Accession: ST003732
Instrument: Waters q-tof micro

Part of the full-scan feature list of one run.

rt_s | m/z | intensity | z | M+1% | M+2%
326 | 767.585 | 1.6e3 | - | - | -
326 | 732.553 | 1.5e3 | - | - | -
326 | 631.565 | 3.5e3 | - | - | -
326 | 730.567 | 1.5e3 | - | - | -
326 | 776.551 | 6.0e3 | 1 | 62 | -
326 | 766.571 | 3.8e3 | 1 | 40 | -
326 | 662.572 | 3.5e3 | 1 | 50 | 20
326 | 837.693 | 1.9e3 | - | - | -
326 | 613.554 | 1.8e3 | - | - | -
326 | 619.523 | 1.4e3 | - | - | -
327 | 787.637 | 5.3e3 | - | - | -
327 | 838.685 | 2.1e3 | - | - | -
327 | 514.329 | 1.5e3 | - | - | -
327 | 645.546 | 1.4e3 | - | - | -
327 | 838.544 | 1.3e3 | - | - | -
327 | 627.534 | 2.6e3 | 1 | 46 | -
327 | 804.633 | 4.9e3 | - | - | -
327 | 717.559 | 2.2e3 | - | - | -
327 | 632.569 | 1.7e3 | - | - | -
327 | 364.260 | 1.4e3 | - | - | -
327 | 655.566 | 1.4e3 | - | - | -
327 | 758.510 | 7.6e3 | 1 | 41 | 23
327 | 764.520 | 5.1e3 | 1 | 46 | -
328 | 837.681 | 3.8e3 | - | - | -
328 | 818.641 | 2.6e3 | 1 | 53 | -
328 | 84.958 | 1.6e3 | - | - | -
328 | 90.139 | 1.5e3 | - | - | -
328 | 739.522 | 1.4e3 | 2 | 86 | -
328 | 720.985 | 3.7e3 | - | - | -
328 | 84.993 | 1.5e3 | - | - | -
328 | 90.215 | 1.3e3 | - | - | -
329 | 827.653 | 1.8e3 | - | - | -
329 | 90.147 | 1.6e3 | - | - | -
329 | 90.367 | 1.4e3 | - | - | -
329 | 753.035 | 1.3e3 | - | - | -
329 | 90.167 | 1.9e3 | - | - | -
329 | 752.537 | 1.9e3 | - | - | -
329 | 771.561 | 1.4e3 | - | - | -
329 | 745.539 | 1.4e3 | - | - | -
330 | 784.524 | 6.6e3 | 1 | 45 | 14
